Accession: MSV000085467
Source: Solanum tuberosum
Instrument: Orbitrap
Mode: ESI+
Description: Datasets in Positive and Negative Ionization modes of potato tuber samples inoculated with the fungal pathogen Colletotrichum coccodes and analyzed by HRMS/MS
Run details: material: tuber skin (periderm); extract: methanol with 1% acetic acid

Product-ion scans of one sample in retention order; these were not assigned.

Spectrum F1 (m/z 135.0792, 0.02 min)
strong (>30%): 93.0453 94.0531 135.0792
medium (5-30%): 84.0325
weak (<5%): 83.0247

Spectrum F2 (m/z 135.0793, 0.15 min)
strong (>30%): 93.0453 94.0531 135.0792
medium (5-30%): 84.0325
weak (<5%): 83.0247

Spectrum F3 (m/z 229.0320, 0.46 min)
strong (>30%): 229.0317
medium (5-30%): 84.0815 142.0862
weak (<5%): 70.0658 97.0815

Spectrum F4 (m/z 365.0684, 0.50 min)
strong (>30%): 185.0422 203.0525
medium (5-30%): 365.0663
weak (<5%): 91.0560 168.1676

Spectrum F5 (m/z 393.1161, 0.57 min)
strong (>30%): 393.1134
medium (5-30%): 120.0811 166.0867 231.0842
weak (<5%): 335.1308

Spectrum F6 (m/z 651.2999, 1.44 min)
strong (>30%): 329.1468 651.2991
medium (5-30%): 122.0578 369.1411 499.2520
weak (<5%): 95.0346 108.0424 109.0504 153.0995 180.0864 212.0768 311.1375 327.1313 328.1391 341.1468 363.1994

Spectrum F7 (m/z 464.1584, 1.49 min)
strong (>30%): 131.0492 163.0752
medium (5-30%): 103.0546

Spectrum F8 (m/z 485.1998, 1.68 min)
strong (>30%): 177.0551 485.2000
medium (5-30%): 145.0285 155.0908 357.3678

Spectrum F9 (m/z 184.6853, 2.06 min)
strong (>30%): 84.9603 117.9800
medium (5-30%): 100.1126 102.9707 114.9565 115.9640 116.9721 120.9808 132.9664 133.9749 143.9968 161.9695 162.0073
weak (<5%): 69.0706 116.0020

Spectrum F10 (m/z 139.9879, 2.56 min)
strong (>30%): 74.0972 116.9721
medium (5-30%): 56.9655 114.0893
weak (<5%): 57.9356 98.9846

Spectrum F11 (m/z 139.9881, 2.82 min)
strong (>30%): 74.0972
medium (5-30%): 56.9656 114.0892 116.9722
weak (<5%): 57.9357

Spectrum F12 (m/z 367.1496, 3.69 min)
strong (>30%): 367.1494
weak (<5%): 86.9258 137.9625 205.1215 220.2097 230.9584 233.8909 297.1756 331.1757 343.8794

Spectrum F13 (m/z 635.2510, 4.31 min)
strong (>30%): 473.1976 635.2484
medium (5-30%): 157.1364 172.9524 192.9588 210.9686 222.1665 228.9784 337.2035 455.1834

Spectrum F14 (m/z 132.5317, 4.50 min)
strong (>30%): 89.0027 98.0079
medium (5-30%): 86.0972 88.0049 88.0224 97.0103 107.0131 117.9599 118.9679

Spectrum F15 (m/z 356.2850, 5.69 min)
strong (>30%): 356.2849
medium (5-30%): 74.9389 82.0204 309.8997
weak (<5%): 60.9129

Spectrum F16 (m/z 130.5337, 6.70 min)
strong (>30%): 87.0048
medium (5-30%): 96.0100 113.9642
weak (<5%): 77.9994

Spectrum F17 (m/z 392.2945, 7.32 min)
strong (>30%): 392.2932
medium (5-30%): 71.0866 89.0604 149.0232 151.0964 152.0445 185.0530 212.9176 305.1215 347.8852 372.0769
weak (<5%): 57.0706

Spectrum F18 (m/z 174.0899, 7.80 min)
strong (>30%): 92.0374 133.0634 174.0899
medium (5-30%): 65.0268 106.0529 147.0790
weak (<5%): 52.0189 107.0481 111.0555 132.0556

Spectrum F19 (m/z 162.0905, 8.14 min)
strong (>30%): 80.0376 121.0640
medium (5-30%): 81.0454 120.0559 122.0674 162.0888

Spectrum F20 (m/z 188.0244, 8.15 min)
strong (>30%): 106.0530 123.9820 147.0790 165.0083
medium (5-30%): 62.9299 65.0269 107.0608 120.0559 121.9663 123.9645 146.9977 147.0665 161.0821 165.0770 188.0238
weak (<5%): 64.9280 66.0347 122.0714 146.0710 148.0741 148.0867 175.0044

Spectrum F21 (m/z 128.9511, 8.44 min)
strong (>30%): 86.0071
medium (5-30%): 77.0016 85.0075 94.0129 95.0122 111.9687 112.1000
weak (<5%): 123.9660
